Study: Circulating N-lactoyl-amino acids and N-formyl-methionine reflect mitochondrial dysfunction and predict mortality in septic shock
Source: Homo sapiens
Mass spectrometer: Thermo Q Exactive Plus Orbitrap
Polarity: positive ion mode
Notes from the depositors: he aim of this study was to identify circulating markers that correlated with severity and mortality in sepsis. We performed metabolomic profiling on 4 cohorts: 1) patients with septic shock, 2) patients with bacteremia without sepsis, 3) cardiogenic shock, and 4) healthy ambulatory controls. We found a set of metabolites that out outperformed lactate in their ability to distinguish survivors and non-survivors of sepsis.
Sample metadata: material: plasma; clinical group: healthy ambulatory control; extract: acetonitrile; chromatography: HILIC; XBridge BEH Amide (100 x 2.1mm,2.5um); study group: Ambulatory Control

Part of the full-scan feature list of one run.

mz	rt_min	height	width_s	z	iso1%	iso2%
728.915	6.00	5.9e5	21	-	-	-
727.437	6.00	5.5e5	20	-	-	-
281.009	6.00	3.7e5	6	-	-	-
504.997	6.00	3.2e5	5	-	-	-
561.479	6.00	3.1e5	7	-	-	-
446.995	6.00	3.0e5	5	-	-	-
364.992	6.00	3.0e5	9	-	-	-
360.946	6.00	2.9e5	17	-	-	-
175.006	6.00	2.7e5	5	-	-	-
269.031	6.00	2.4e5	8	-	-	-
399.927	6.00	2.4e5	20	-	-	-
505.954	6.00	2.1e5	17	-	-	-
168.099	6.02	1.0e6	5	-	-	-
250.102	6.02	7.0e5	5	-	-	-
574.911	6.02	6.4e5	11	-	-	-
423.033	6.02	5.6e5	8	-	-	-
105.110	6.02	4.2e5	5	-	-	-
292.976	6.02	3.4e5	10	-	-	-
199.007	6.02	2.8e5	7	-	-	-
102.091	6.02	2.2e5	11	-	-	-
838.962	6.02	2.2e5	14	-	-	-
228.992	6.04	7.1e5	33	-	-	-
482.906	6.04	3.8e5	16	-	-	-
469.935	6.04	2.3e5	8	-	-	-
967.885	6.04	2.1e5	8	-	-	-
365.031	6.06	9.5e5	3	-	-	-
656.913	6.06	8.9e5	17	-	-	-
697.915	6.06	8.9e5	18	-	-	-
129.002	6.06	2.7e5	36	-	-	-
541.951	6.06	2.2e5	18	-	-	-
648.891	6.06	1.9e5	5	-	-	-
439.925	6.08	5.0e5	20	-	-	-
522.430	6.08	3.9e5	17	-	-	-
873.901	6.08	3.5e5	20	2	55	-
481.915	6.08	2.8e5	6	-	-	-
170.092	6.09	8.4e5	6	-	-	-
832.900	6.09	8.3e5	20	-	-	-
274.911	6.09	8.2e5	11	-	-	-
586.891	6.09	7.0e5	11	-	-	-
148.060	6.09	6.2e5	3	-	-	-
